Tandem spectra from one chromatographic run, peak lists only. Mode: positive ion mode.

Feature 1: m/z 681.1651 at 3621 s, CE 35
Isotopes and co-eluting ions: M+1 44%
Big peaks: m/z 301.0968; 549.2587
Mid-size peaks: m/z 286.1600
Small peaks: m/z 463.0718; 505.2188; 595.1968; 649.3882; 662.5596; 663.2378

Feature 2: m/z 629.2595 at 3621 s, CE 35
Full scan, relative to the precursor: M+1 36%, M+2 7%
Big peaks: m/z 585.2624; 586.2928
Mid-size peaks: m/z 611.3245; 612.3153
Small peaks: m/z 299.2217

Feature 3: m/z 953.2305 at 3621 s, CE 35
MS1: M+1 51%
Big peaks: m/z 801.2448
Mid-size peaks: m/z 395.1801; 519.1475; 520.2393; 578.6270; 634.1057; 647.2523; 663.2159; 710.9869; 733.3115; 742.7567; 796.0781; 825.5346; 836.2292; 867.2328; 920.9410; 934.4587; 935.5291

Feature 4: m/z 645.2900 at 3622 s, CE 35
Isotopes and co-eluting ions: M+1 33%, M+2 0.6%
Big peaks: m/z 613.2647
Small peaks: m/z 448.2630; 490.2612; 522.2775; 595.3541

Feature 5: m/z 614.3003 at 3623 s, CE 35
Big peaks: m/z 448.2208; 449.3018; 460.2014; 477.1559; 595.3530; 596.3024
Mid-size peaks: m/z 450.3961; 461.2496; 476.3210; 478.3118; 490.3719
Small peaks: m/z 430.4174; 451.2926; 491.2758; 567.3548; 569.3754; 570.5031; 585.2426

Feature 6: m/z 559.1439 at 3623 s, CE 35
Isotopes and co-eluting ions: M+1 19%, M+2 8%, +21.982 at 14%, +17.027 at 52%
Big peaks: m/z 541.3384
Mid-size peaks: m/z 245.2521; 372.3669; 426.3301; 468.4258; 495.2885; 499.0153; 513.2220; 514.6003; 523.3267; 527.2250; 532.1919; 540.2806
Small peaks: m/z 297.1940; 379.3575; 441.4772; 530.3386; 542.5501

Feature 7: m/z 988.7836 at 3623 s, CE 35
Big peaks: m/z 826.5310; 904.9441
Mid-size peaks: m/z 774.3936; 775.0393; 803.1908; 859.4319; 905.9647; 909.1414; 910.1317; 919.2888; 937.6964; 952.1642
Small peaks: m/z 579.7430; 743.5571; 803.9532; 860.2319; 946.5809; 970.4928

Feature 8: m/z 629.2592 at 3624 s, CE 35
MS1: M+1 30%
Big peaks: m/z 585.3021; 586.2921
Mid-size peaks: m/z 611.2950; 612.3058
Small peaks: m/z 299.2503

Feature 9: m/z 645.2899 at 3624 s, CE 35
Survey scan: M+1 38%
Big peaks: m/z 613.3024
Small peaks: m/z 299.2858; 448.2485; 490.2521; 492.1743; 522.2381; 595.3326; 601.3048; 627.2164

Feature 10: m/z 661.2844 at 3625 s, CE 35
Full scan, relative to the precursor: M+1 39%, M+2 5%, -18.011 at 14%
Big peaks: m/z 629.3641
Mid-size peaks: m/z 325.2916; 496.2389; 508.1118; 538.3106; 585.3771; 611.3336; 642.5458; 643.2935
Small peaks: m/z 357.1378; 464.2325; 506.3568; 522.3774; 540.2000; 601.3991; 616.6143; 617.5142; 628.6521

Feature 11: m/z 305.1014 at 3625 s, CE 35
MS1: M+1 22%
Big peaks: m/z 203.0066

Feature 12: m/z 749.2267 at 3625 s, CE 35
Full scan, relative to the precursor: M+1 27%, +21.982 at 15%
Big peaks: m/z 271.1288
Mid-size peaks: m/z 519.1252
Small peaks: m/z 433.1917; 475.1545; 501.3369; 663.1472; 731.2896

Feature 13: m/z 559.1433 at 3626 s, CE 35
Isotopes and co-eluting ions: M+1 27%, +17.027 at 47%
Big peaks: m/z 540.1652; 541.2658
Mid-size peaks: m/z 279.2599; 291.1735; 377.1863; 397.3668; 424.4431; 428.4295; 431.3847; 445.0999; 504.5435; 512.4965; 514.4594; 515.8643; 522.8669; 528.4343; 542.3771
Small peaks: m/z 383.1899

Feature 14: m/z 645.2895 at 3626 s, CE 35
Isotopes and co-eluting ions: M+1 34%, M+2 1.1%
Big peaks: m/z 613.3350
Mid-size peaks: m/z 614.2950
Small peaks: m/z 448.2198; 490.2357; 522.2432; 523.2609; 595.3871; 601.3275; 627.2844

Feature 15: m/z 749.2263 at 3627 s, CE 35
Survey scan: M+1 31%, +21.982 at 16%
Big peaks: m/z 271.1082; 519.1223
Small peaks: m/z 433.1323; 475.2220; 501.3157; 663.2067; 730.3812; 731.3016

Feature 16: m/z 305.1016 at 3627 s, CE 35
Big peaks: m/z 203.0245

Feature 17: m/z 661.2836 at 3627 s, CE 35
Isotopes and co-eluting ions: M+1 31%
Big peaks: m/z 629.3835
Mid-size peaks: m/z 496.2208; 538.2322; 617.4637; 642.6973; 643.3436
Small peaks: m/z 302.0146; 325.2590; 357.1690; 464.1397; 476.5095; 508.3674; 532.6135; 585.0950; 611.2950; 615.3314; 624.9971; 645.1755

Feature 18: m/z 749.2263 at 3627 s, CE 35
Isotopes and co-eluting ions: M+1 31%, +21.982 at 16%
Big peaks: m/z 271.0666
Mid-size peaks: m/z 272.1331; 519.1337; 520.2360
Small peaks: m/z 433.0800; 434.1152; 475.1128; 476.1660; 483.4166; 501.1959; 502.2974; 587.2965; 663.2652; 664.3431; 704.2957; 705.4083; 731.3823; 732.4461

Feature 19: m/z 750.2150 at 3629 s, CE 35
Big peaks: m/z 271.0662
Mid-size peaks: m/z 272.1082; 519.1292; 520.2213
Small peaks: m/z 433.2411; 501.1603; 502.4120; 663.2243; 718.4119; 731.4423; 732.4401

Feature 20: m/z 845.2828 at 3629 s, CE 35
Big peaks: m/z 271.0541; 519.1960
Mid-size peaks: m/z 597.3840
Small peaks: m/z 273.3086; 313.1504; 379.2820; 385.2202; 433.1076; 506.3432; 683.6523; 697.6364; 715.1658; 718.7542; 799.8481; 801.6818; 808.4370; 826.4963; 827.4528

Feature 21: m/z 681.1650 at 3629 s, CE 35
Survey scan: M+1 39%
Big peaks: m/z 301.1725
Mid-size peaks: m/z 286.0497; 549.1379
Small peaks: m/z 258.1724; 463.1477; 505.0508; 531.0369; 595.1891; 649.4797; 662.4046; 663.2725

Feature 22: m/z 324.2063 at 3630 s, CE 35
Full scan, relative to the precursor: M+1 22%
Big peaks: m/z 268.1277
Small peaks: m/z 212.0712

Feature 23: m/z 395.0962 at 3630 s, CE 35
Big peaks: m/z 146.9659
Mid-size peaks: m/z 377.0570
Small peaks: m/z 118.9469; 127.0149; 164.9735; 167.1186; 231.0446; 291.1892; 335.3829; 359.0958

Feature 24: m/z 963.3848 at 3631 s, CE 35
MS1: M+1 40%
Big peaks: m/z 549.2496; 945.4460
Mid-size peaks: m/z 301.2156; 313.1673; 475.4072; 715.3492; 768.3947; 784.7495; 800.0781; 806.4136; 811.3657; 883.8740; 890.1053; 898.8047; 912.9990; 913.7183; 919.7326; 944.5391

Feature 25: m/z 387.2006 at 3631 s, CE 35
Big peaks: m/z 369.1801
Mid-size peaks: m/z 249.1036; 329.2037; 340.6905; 351.2090
Small peaks: m/z 127.0980; 205.1660; 207.2227; 240.9793; 245.1063; 312.8864; 318.1628; 327.1111; 328.3820; 356.3076; 357.3319; 359.1769; 366.6506

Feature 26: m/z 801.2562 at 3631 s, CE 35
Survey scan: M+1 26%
Big peaks: m/z 301.2143
Mid-size peaks: m/z 651.0377; 782.3687; 783.3218
Small peaks: m/z 271.1554; 403.2511; 421.4188; 553.2927; 617.3529; 638.7985; 671.6130; 679.5866; 741.4246; 747.7479; 753.7666; 755.7251; 764.4371; 769.4517

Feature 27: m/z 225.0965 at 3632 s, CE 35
Big peaks: m/z 206.9600
Mid-size peaks: m/z 183.1088; 183.9499; 189.0736; 209.0087
Small peaks: m/z 100.0880; 104.9885; 109.0620; 126.8710; 146.9961; 153.1024; 155.0698; 162.8095; 165.0427; 169.2004; 179.1104; 196.0882; 197.2104

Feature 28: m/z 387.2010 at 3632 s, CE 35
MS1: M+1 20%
Big peaks: m/z 368.7841; 369.4442
Mid-size peaks: m/z 207.1586; 326.8221; 341.4026; 343.1376; 345.9987; 351.1330; 357.1564; 358.9662; 378.1239
Small peaks: m/z 127.0177; 137.1613; 218.2745; 234.2267; 279.3278; 280.1899; 320.7679

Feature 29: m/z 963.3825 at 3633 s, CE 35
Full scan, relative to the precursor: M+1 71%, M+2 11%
Big peaks: m/z 549.1662; 876.5289; 930.5706; 944.4700; 945.4051
Mid-size peaks: m/z 433.1902; 440.3181; 519.1027; 569.7262; 570.5730; 635.8039; 669.4085; 800.6680; 849.3842; 880.8231; 926.1634; 927.4471; 940.8433

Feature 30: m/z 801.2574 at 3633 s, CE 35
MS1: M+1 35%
Big peaks: m/z 301.1342
Mid-size peaks: m/z 271.0980; 286.1015; 421.0726; 625.3704; 669.1168; 782.7180; 783.5147
Small peaks: m/z 462.3939; 472.2020; 475.3857; 587.4521; 646.1098; 650.9040; 724.7972; 756.4727; 757.5579; 776.1396

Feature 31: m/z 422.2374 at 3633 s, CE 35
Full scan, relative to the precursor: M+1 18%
Big peaks: m/z 248.8692
Mid-size peaks: m/z 230.9562; 386.9157
Small peaks: m/z 127.0110; 266.1131; 386.0948; 403.2892; 404.2658

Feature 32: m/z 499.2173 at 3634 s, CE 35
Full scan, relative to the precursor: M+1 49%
Big peaks: m/z 481.4472
Mid-size peaks: m/z 335.3347; 365.2284; 410.9405; 440.0761; 451.1136; 453.6656; 456.7347; 458.2565; 458.9703; 463.2172; 482.2922
Small peaks: m/z 234.2029; 284.3138; 325.1510; 345.0671; 386.4210; 435.7620

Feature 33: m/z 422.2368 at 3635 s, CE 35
Big peaks: m/z 248.8764
Mid-size peaks: m/z 230.9313; 386.8564
Small peaks: m/z 126.9628; 213.0683; 386.1607; 404.3291

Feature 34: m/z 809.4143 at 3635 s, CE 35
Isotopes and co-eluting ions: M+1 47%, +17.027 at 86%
Big peaks: m/z 519.3586; 722.9490; 765.2292; 790.6997; 791.5571
Mid-size peaks: m/z 353.6646; 515.1801; 595.6111; 613.6195; 621.6311; 646.5995; 647.4518; 650.7181; 675.2964; 728.7000; 756.5795; 765.9368; 776.3924

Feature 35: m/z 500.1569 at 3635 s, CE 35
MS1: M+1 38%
Big peaks: m/z 459.1397; 481.4821; 482.3373
Mid-size peaks: m/z 191.9277; 290.1284; 328.1821; 335.1912; 338.3003; 349.1522; 353.1733; 377.2134; 425.1398; 436.0979; 439.7137; 441.3057; 464.2696; 467.2662; 483.1566

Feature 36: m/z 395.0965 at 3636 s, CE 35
Big peaks: m/z 146.9637
Mid-size peaks: m/z 253.3141; 291.1319; 335.3651; 377.2794
Small peaks: m/z 119.0659; 126.9370; 164.8901; 167.1544; 231.1046; 359.0092

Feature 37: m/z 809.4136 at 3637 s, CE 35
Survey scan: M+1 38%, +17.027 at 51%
Big peaks: m/z 765.4398; 791.2356
Mid-size peaks: m/z 399.3232; 433.0726; 447.0479; 515.4552; 561.0632; 617.3397; 654.0333; 675.1353; 705.4294; 735.0181; 742.8172; 751.5170; 761.5122; 773.6678; 779.4761; 786.3631

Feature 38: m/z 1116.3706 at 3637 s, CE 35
Big peaks: m/z 705.1442
Mid-size peaks: m/z 634.5188; 648.3708; 696.2822; 859.5909; 1093.4983; 1097.5947
Small peaks: m/z 426.4846; 526.5512; 583.1282; 591.9775; 625.2635; 640.1965; 646.9674; 915.6981; 935.7888; 940.1562; 1069.7842

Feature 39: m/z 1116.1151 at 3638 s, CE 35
Big peaks: m/z 648.3936; 859.7303; 1017.9797
Mid-size peaks: m/z 562.3646; 583.6046; 592.5651; 609.4978; 666.7147; 682.3914; 686.4189; 705.0325; 810.2290; 845.5841; 921.3832; 1043.4326; 1080.3423; 1086.7742; 1097.5281

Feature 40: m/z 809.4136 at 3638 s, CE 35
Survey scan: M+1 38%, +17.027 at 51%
Big peaks: m/z 764.0910; 765.7978
Mid-size peaks: m/z 500.1601; 520.5330; 527.3243; 542.4573; 612.5471; 681.1774; 685.4641; 688.6884; 711.4581; 750.0646; 753.4999; 766.4163; 767.1921; 791.2739; 792.3458; 793.9346

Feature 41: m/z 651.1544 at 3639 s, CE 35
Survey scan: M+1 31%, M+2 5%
Big peaks: m/z 271.1097; 519.2460
Small peaks: m/z 403.1724; 433.1127; 475.0800; 565.2233; 632.4008; 633.4028

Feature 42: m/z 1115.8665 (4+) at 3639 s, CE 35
Big peaks: m/z 1526.7460
Mid-size peaks: m/z 704.8951; 1018.1173
Small peaks: m/z 568.8540; 613.2148; 634.4358; 682.2114; 725.4832; 745.6852; 803.1002; 883.4817; 1018.9980; 1178.3851; 1195.3352; 1295.8499; 1372.3920; 1408.8036; 1486.3356

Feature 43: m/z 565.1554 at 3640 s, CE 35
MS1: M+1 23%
Big peaks: m/z 271.1379
Mid-size peaks: m/z 433.0858; 521.3824
Small peaks: m/z 317.2302; 403.1994; 479.2870; 546.4901; 547.4592

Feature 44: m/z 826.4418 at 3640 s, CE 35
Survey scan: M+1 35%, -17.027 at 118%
Big peaks: m/z 782.1084; 808.1793
Mid-size peaks: m/z 482.2103; 520.3574; 528.4793; 632.5566; 651.8127; 688.4959; 694.3359; 711.7809; 740.6039; 768.4821; 782.9356; 790.2484; 795.2369; 798.0499; 804.9429; 807.3712

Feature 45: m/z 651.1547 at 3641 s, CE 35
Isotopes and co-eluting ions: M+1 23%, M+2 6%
Big peaks: m/z 271.0515; 519.2321
Small peaks: m/z 433.1859; 475.1401; 565.1804

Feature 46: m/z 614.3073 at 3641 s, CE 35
Big peaks: m/z 569.2878; 570.4895; 595.3620; 596.3370
Mid-size peaks: m/z 448.1595; 449.1184; 479.2695; 567.5493; 578.3638
Small peaks: m/z 205.0406; 431.9326; 460.2975; 477.1645; 484.7874; 509.4245; 526.6992; 585.7985; 604.8259

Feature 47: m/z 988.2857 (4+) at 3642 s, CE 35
Big peaks: m/z 826.5173; 904.7521; 1067.1821; 1116.6929; 1201.8787; 1356.4137
Mid-size peaks: m/z 725.5090; 774.4338; 850.1340; 859.4696; 909.0762; 944.5073; 966.3562; 1065.5752; 1122.1998; 1173.3069; 1200.4961; 1203.6924

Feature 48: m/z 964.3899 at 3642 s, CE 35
Big peaks: m/z 945.3237; 946.2195
Mid-size peaks: m/z 271.2783; 640.4016; 652.4838; 716.8422; 740.6003; 845.1551; 856.7250; 902.5646; 909.5366; 914.5555; 915.8859; 918.7937; 920.5749; 927.5295; 947.5056; 950.3071

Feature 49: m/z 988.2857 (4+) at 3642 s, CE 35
Big peaks: m/z 904.8501; 1067.1566; 1067.8870; 1116.9930; 1202.1064
Mid-size peaks: m/z 774.4041; 803.0702; 826.3452; 859.2629; 860.0050; 909.1101; 938.2031; 1026.4360; 1117.7192; 1173.4445; 1238.5330; 1356.2443; 1356.8661

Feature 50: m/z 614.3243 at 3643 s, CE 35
Big peaks: m/z 570.4153; 596.4507
Mid-size peaks: m/z 449.3803; 555.5477; 569.3809; 595.3766
Small peaks: m/z 269.1499; 448.2770; 460.2538; 464.9496; 479.9841; 490.2019; 511.2942; 513.2934; 536.7033; 552.0900; 563.3954; 581.0494

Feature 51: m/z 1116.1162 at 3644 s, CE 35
Big peaks: m/z 499.7742; 648.5178; 704.8126; 859.5240; 1017.8351; 1055.7910; 1097.3478
Mid-size peaks: m/z 513.0118; 591.8757; 595.1552; 638.8996; 695.9767; 705.5054; 711.7238; 737.9662; 790.6237; 918.3427; 952.4994

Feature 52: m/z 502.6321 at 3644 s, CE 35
Big peaks: m/z 442.3374; 484.2283; 485.3211
Mid-size peaks: m/z 215.9255; 270.9594; 331.0801; 341.1136; 351.0601; 380.2404; 380.9279; 401.3036; 408.3429; 457.2743; 459.3117; 466.7372; 473.1869; 474.5646; 475.5685

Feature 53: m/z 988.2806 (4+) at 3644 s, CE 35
Big peaks: m/z 1067.3418; 1201.9885
Mid-size peaks: m/z 725.2645; 826.4191; 859.6289; 904.6525; 908.9423; 909.6718; 938.0209; 1116.6324; 1117.2617; 1139.6150; 1173.2487; 1202.7393; 1220.5895; 1239.6775; 1356.3461; 1356.9825

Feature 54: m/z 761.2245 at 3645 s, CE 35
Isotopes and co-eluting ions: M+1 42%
Big peaks: m/z 271.1610; 519.2006
Mid-size peaks: m/z 675.0849; 743.3017
Small peaks: m/z 313.3189; 433.0414; 475.3658; 478.8662; 501.2262; 513.2281; 563.6346; 598.2921; 612.6791; 627.4753; 728.3511; 729.2409; 730.4907; 742.4026

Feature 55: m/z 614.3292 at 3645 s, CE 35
Big peaks: m/z 569.3791; 570.4861; 595.3683; 596.3597
Mid-size peaks: m/z 363.1399; 396.1439; 448.3026; 449.2492; 461.3816; 467.3397; 477.2464; 478.9910; 539.1551; 565.3469; 568.3806; 578.2153; 585.3893; 597.3849

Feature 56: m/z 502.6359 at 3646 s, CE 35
Big peaks: m/z 484.4263
Mid-size peaks: m/z 270.2141; 329.3026; 371.6697; 412.1141; 416.0363; 425.2578; 436.4538; 439.0948; 442.3293; 448.1971; 456.0092; 457.2981; 459.3661; 467.4081; 470.4112; 485.4018; 490.8144

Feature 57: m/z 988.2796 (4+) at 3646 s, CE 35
Big peaks: m/z 826.4917; 909.2386; 1067.3923; 1201.8218; 1356.3395
Mid-size peaks: m/z 570.3833; 679.4450; 774.5616; 803.0491; 859.2094; 904.3362; 926.2881; 943.4310; 969.7576; 1116.7981; 1173.4724; 1202.4408; 1238.6567

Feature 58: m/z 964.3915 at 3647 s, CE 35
Big peaks: m/z 360.1657; 519.1866; 576.8336; 635.5611; 795.3845; 882.1640; 892.8260; 901.8489; 945.6253
Mid-size peaks: m/z 288.3471; 572.8081; 684.6735; 716.5115; 802.4490; 858.8395; 890.3254; 920.5875; 928.5779

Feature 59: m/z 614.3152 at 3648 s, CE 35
Big peaks: m/z 569.4034; 596.3896
Mid-size peaks: m/z 448.3509; 476.4253; 542.5698; 570.4406; 578.1933; 595.3185
Small peaks: m/z 442.0809; 450.1072; 460.1740; 477.3305; 551.7353; 571.5425; 585.1002; 586.5753; 597.5246; 606.9373

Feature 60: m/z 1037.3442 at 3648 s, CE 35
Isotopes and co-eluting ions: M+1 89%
Big peaks: m/z 881.2625
Mid-size peaks: m/z 519.2037; 863.2869
Small peaks: m/z 597.2623; 615.2583; 633.1943; 795.3923; 827.1649; 845.1731; 890.6946; 936.6791; 1000.9680; 1018.5157

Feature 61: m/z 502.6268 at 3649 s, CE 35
Big peaks: m/z 459.3162; 484.2511; 485.2097
Mid-size peaks: m/z 271.1691; 333.0463; 356.3942; 371.2404; 402.0387; 435.0746; 442.2523; 443.3354; 456.2559; 457.6600; 458.4615; 466.9797; 473.0845; 493.2978
Small peaks: m/z 424.0960

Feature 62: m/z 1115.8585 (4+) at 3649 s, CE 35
Big peaks: m/z 1526.5282
Mid-size peaks: m/z 443.3237; 468.3037; 591.6034; 605.4246; 722.5840; 1001.7826; 1046.7532; 1054.0167; 1055.5233; 1071.7057; 1079.3326; 1091.9565; 1097.3898; 1139.0247; 1156.0005; 1223.2872; 1528.6605

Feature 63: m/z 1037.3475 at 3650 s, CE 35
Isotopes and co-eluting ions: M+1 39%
Big peaks: m/z 881.1774
Mid-size peaks: m/z 519.1828; 863.3495
Small peaks: m/z 379.0689; 561.1943; 597.2118; 615.2488; 633.2086; 657.3502; 795.3644; 827.3246; 845.3317; 899.1412; 1018.4340

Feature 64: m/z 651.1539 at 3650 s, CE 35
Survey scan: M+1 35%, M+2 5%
Big peaks: m/z 271.1021; 519.1595
Mid-size peaks: m/z 272.1899; 520.2704
Small peaks: m/z 403.1331; 433.0916; 475.1863; 565.0908

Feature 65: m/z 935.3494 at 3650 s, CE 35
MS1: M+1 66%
Big peaks: m/z 519.1500
Mid-size peaks: m/z 271.1776; 433.2176; 917.5103
Small peaks: m/z 669.2853; 687.3849; 899.1263; 916.5836

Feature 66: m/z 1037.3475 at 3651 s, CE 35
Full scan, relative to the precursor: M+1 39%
Big peaks: m/z 881.1947
Mid-size peaks: m/z 519.2086; 863.1676; 882.2423
Small peaks: m/z 520.3730; 561.2106; 579.2532; 597.2591; 615.0619; 633.2360; 845.1814; 864.0903; 899.2546

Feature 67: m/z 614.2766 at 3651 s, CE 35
Big peaks: m/z 569.4176; 570.4318; 595.2986; 596.3876
Mid-size peaks: m/z 289.1823; 432.2214; 448.3386; 474.4247; 477.2338; 490.7058; 513.7566; 523.3124; 527.3132; 541.0931; 568.3520; 577.2084; 581.1763; 597.4711

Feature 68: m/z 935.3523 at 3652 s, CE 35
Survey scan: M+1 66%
Big peaks: m/z 519.1588
Mid-size peaks: m/z 271.1490; 687.3823; 917.3563
Small peaks: m/z 433.0757; 669.3537; 841.3592; 899.3311; 916.0855

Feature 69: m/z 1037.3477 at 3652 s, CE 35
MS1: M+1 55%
Big peaks: m/z 881.2102
Mid-size peaks: m/z 519.2012; 863.3074; 882.2136
Small peaks: m/z 379.0318; 520.2783; 561.1298; 597.1495; 615.1966; 633.2352; 827.1738; 845.0350; 864.2263; 899.1234; 1019.3739

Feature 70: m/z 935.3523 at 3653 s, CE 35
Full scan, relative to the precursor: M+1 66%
Big peaks: m/z 519.1541
Mid-size peaks: m/z 271.0677; 520.1715; 917.3546
Small peaks: m/z 272.1344; 433.1877; 501.1711; 669.3591; 687.4596; 918.4816

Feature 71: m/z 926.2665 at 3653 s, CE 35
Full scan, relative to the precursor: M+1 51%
Big peaks: m/z 519.1983
Mid-size peaks: m/z 271.0806; 678.2620; 908.3763
Small peaks: m/z 313.2515; 349.2378; 372.1841; 390.2328; 433.0790; 501.2843; 523.1929; 561.2571; 638.1797; 656.3196; 660.1229; 771.0954; 789.2945; 907.4777

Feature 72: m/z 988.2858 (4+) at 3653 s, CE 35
Big peaks: m/z 1067.3812
Mid-size peaks: m/z 774.4905; 826.3849; 859.5807; 904.9346; 909.2805; 970.3364; 1116.9152; 1117.7373; 1201.8843; 1202.8040; 1238.6147; 1239.6578; 1356.4298
Small peaks: m/z 1070.0671; 1173.7893; 1220.4725; 1251.4772

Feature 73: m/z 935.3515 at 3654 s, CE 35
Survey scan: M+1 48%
Big peaks: m/z 519.1803
Mid-size peaks: m/z 271.0941; 520.2005; 917.3196
Small peaks: m/z 272.1576; 433.0920; 475.0980; 669.3976; 687.3793; 918.3898

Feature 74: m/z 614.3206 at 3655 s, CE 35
Big peaks: m/z 596.3217
Mid-size peaks: m/z 569.3326; 570.5941; 578.5124; 592.4632; 595.3950
Small peaks: m/z 363.1523; 405.4027; 431.6953; 446.2259; 448.8960; 460.3149; 490.4030; 527.6216; 552.3058; 573.0961; 577.4439; 597.3361

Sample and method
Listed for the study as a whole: Petroselinum crispum, blank sample
Mass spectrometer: LTQ-FT (Thermo Fisher Scientific)
Sample: cultivar: Paramount; organism: Petroselinum crispum; treatment: cultivation shelf grown; tissue: shoot
Study: LC-MS analysis of parsley
